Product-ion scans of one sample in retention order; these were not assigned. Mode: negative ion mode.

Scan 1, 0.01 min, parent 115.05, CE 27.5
114.95:999 96.96:22

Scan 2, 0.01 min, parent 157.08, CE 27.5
157.06:999 139.08:40 112.99:64 111.88:5 111.05:15 94.94:10 85.00:6

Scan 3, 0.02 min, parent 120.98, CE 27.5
120.93:999 76.90:43

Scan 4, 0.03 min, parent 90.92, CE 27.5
90.89:999 89.11:12 70.95:51 58.94:32

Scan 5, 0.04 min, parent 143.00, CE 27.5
143.14:999 124.96:29 124.11:8 113.01:5 99.14:23

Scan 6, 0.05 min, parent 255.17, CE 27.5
255.49:307 246.61:110 237.76:69 236.82:999 211.72:71 210.75:97 192.93:62

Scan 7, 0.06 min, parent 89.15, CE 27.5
89.01:999 87.93:70

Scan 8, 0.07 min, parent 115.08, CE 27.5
114.94:999 97.01:9 71.01:11

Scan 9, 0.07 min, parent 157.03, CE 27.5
157.06:999 138.97:53 126.95:10 113.10:50 110.85:5 98.93:6 94.88:10 83.08:7

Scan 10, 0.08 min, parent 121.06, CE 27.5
120.97:999 76.91:48

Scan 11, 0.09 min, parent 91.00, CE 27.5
91.04:999 88.91:34 70.97:33 59.05:28

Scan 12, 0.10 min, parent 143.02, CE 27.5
143.03:999 124.98:11 101.90:9 99.04:27 97.86:9 96.91:8

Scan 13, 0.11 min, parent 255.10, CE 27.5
255.14:513 244.77:47 239.02:39 237.02:999 236.34:162 234.35:72 233.25:33 231.88:96 222.22:59 212.13:33 210.98:78 195.40:61 192.98:27 191.95:94 166.99:58 157.37:51

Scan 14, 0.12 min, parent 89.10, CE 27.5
88.93:999 87.92:64

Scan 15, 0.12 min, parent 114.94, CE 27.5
114.92:999 96.88:12 71.03:19

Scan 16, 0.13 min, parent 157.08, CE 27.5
157.00:999 139.08:24 129.15:9 113.08:56 112.35:19 110.99:5 94.96:9

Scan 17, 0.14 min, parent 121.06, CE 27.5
120.96:999 92.75:18 77.02:31

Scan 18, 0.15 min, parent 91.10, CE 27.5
90.88:999 89.10:18 71.00:15 59.11:27

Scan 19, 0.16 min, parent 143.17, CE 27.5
143.12:999 126.13:15 125.10:29 115.09:9 98.93:22 81.09:6

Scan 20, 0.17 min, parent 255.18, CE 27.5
255.13:221 246.95:53 245.96:114 244.97:33 238.04:72 236.88:999 236.03:102 226.93:45 211.05:64 192.28:46 181.25:47 156.90:22

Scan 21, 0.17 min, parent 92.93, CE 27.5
92.93:999 72.03:6

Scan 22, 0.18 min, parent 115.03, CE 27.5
114.94:999 97.05:8 71.13:12

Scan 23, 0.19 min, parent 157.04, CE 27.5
157.07:999 138.95:26 115.13:8 113.01:103 99.09:8

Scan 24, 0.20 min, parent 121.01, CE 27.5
120.93:999 92.80:16 76.89:32

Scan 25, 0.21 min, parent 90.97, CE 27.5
90.99:999 88.87:10 75.01:7 70.93:39

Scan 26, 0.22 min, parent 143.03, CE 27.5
143.01:999 124.96:58 111.05:5 99.00:52 98.02:10 96.76:12 71.11:6

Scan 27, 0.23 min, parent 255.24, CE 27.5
255.02:245 237.96:88 236.90:999 236.00:88 225.02:32 223.38:27 210.96:96 193.25:57 191.66:32 185.15:21 138.98:28 121.13:35

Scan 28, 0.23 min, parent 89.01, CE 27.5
88.87:999

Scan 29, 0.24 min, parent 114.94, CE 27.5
114.93:999 97.03:24 71.15:12

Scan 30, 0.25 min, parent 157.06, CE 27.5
157.08:999 139.92:7 139.06:46 114.03:6 113.00:69 99.08:6 58.97:5

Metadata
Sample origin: Rattus norvegicus
Acquired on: Thermo Q Exactive Orbitrap
Sample: material: brain tissue; method: negative mode, reversed phase C18-PFP; chromatography: Reversed phase; ACE Excel 2 C18-PFP (100 x 2.1mm, 2um)
Project: Cocaine administration and withdrawal
